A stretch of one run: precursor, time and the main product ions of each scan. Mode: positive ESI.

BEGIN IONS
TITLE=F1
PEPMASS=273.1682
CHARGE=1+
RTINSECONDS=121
59.9697 5
84.9598 11
232.9292 11
260.1309 6
273.1673 100
END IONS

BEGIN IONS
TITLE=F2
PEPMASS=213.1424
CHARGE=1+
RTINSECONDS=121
84.9598 8
129.0479 20
131.0274 5
145.0427 27
195.1315 26
197.1101 11
213.1418 100
END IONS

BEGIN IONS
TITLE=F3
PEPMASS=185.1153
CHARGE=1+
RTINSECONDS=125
84.9600 100
102.9703 16
116.0022 9
130.8271 6
130.9460 5
143.9972 14
162.0075 14
185.1152 94
END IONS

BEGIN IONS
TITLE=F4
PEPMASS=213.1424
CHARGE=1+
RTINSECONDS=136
84.9600 5
99.0799 4
129.0478 20
131.0264 5
145.0433 30
179.0999 10
189.1610 5
195.1308 20
197.1107 8
213.1419 100
END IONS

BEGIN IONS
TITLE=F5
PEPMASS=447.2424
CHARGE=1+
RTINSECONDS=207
75.9698 8
91.8823 12
240.0327 11
298.3521 8
388.4654 10
429.2323 31
447.2419 100
END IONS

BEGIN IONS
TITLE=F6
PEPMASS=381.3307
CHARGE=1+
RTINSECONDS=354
129.0480 15
145.0431 17
175.1396 4
363.3228 8
371.4021 4
381.3303 100
END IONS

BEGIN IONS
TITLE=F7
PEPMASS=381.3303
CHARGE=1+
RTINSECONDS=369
72.0722 2
129.0479 19
131.0270 3
145.0427 16
255.8163 3
347.2871 3
355.2210 3
363.3210 8
381.3303 100
END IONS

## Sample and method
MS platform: Q Exactive
Study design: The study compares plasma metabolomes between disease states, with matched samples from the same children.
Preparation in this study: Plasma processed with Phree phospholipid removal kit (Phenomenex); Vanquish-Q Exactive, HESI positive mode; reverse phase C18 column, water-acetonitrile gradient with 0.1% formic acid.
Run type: pooled QC
Method: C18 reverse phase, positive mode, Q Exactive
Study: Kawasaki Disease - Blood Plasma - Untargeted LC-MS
